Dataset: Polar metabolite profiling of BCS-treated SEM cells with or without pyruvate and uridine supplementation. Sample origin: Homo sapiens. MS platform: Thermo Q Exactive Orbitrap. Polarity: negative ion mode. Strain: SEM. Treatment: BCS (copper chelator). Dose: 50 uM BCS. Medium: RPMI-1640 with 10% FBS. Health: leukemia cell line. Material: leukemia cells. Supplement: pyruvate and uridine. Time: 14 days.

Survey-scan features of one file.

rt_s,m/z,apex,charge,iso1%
140,185.082,2.1e5,-,-
140,206.004,2.0e5,-,-
140,175.025,2.0e5,-,-
140,150.019,1.9e5,-,-
140,547.077,1.9e5,1,22
140,187.134,1.7e5,-,-
140,285.126,1.5e5,-,-
140,178.928,1.4e5,-,-
140,219.023,1.3e5,-,-
140,215.092,1.2e5,-,-
140,381.092,1.2e5,-,-
140,423.965,1.1e5,-,-
140,270.044,1.1e5,-,-
140,154.087,1.1e5,-,-
140,553.029,9.0e4,-,-
140,111.045,8.5e4,-,-
140,231.124,7.4e4,-,-
140,560.993,7.2e4,-,-
140,355.224,7.1e4,-,-
140,551.940,6.9e4,-,-
140,250.054,6.4e4,-,-
140,527.973,6.3e4,-,-
140,267.160,6.3e4,-,-
140,245.139,6.2e4,-,-
140,245.039,6.2e4,-,-
140,527.032,6.0e4,-,-
140,141.056,5.7e4,-,-
140,281.160,5.6e4,-,-
141,443.037,3.5e5,1,22
141,277.029,3.4e5,1,13
141,256.155,2.9e5,1,13
141,394.965,2.6e5,-,-
141,258.171,1.8e5,1,25
141,529.997,1.4e5,-,-
141,257.981,1.1e5,-,-
141,399.048,1.1e5,-,-
141,545.973,9.8e4,-,-
141,352.047,7.6e4,-,-
141,302.990,7.5e4,-,-
141,364.991,6.7e4,-,-
141,320.089,5.3e4,-,-
142,214.145,1.2e6,-,-
142,149.036,1.1e6,-,-
142,177.031,1.0e6,1,10
142,461.040,9.4e5,1,20
142,126.996,7.6e5,-,-
142,143.980,7.6e5,-,-
142,192.012,6.5e5,-,-
142,183.103,5.4e5,-,-
142,173.118,4.9e5,-,-
142,197.012,4.6e5,-,-
142,151.051,3.6e5,-,-
142,398.230,2.7e5,1,23
142,385.034,2.6e5,1,26
142,80.965,2.5e5,-,-
142,475.110,2.5e5,-,-
142,241.144,2.5e5,-,-
142,202.108,2.4e5,-,-
142,306.985,2.4e5,-,-
142,169.087,2.2e5,-,-
142,421.017,1.9e5,-,-
142,107.061,1.9e5,-,-
142,254.698,1.9e5,-,-
142,187.098,1.7e5,-,-
142,518.050,1.6e5,-,-
142,199.098,1.6e5,-,-
142,159.103,1.6e5,-,-
142,199.007,1.6e5,-,-
142,136.053,1.6e5,-,-
142,646.987,1.5e5,1,25
142,526.165,1.4e5,1,30
142,464.302,1.4e5,-,-
142,122.025,1.3e5,-,-
142,232.024,1.3e5,-,-
142,312.996,1.2e5,-,-
142,236.093,1.1e5,-,-
142,306.967,1.1e5,-,-
142,133.041,9.9e4,-,-
142,211.098,9.6e4,-,-
142,229.023,9.4e4,-,-
142,362.994,9.3e4,-,-
142,497.092,9.0e4,-,-
142,336.996,8.5e4,-,-
142,341.099,8.5e4,-,-
142,209.003,8.4e4,-,-
142,244.155,8.4e4,-,-
142,350.045,7.8e4,-,-
142,301.166,7.3e4,-,-
142,522.236,7.1e4,-,-
142,300.158,6.9e4,-,-
142,344.036,6.2e4,-,-
142,339.157,6.0e4,-,-
142,515.680,5.8e4,-,-
142,315.182,5.8e4,-,-
143,490.881,4.4e5,1,27
143,483.023,1.2e5,-,-
143,346.980,5.6e4,-,-
143,519.068,8.2e5,1,29
143,260.028,6.2e5,2,22
143,549.950,2.2e5,1,32
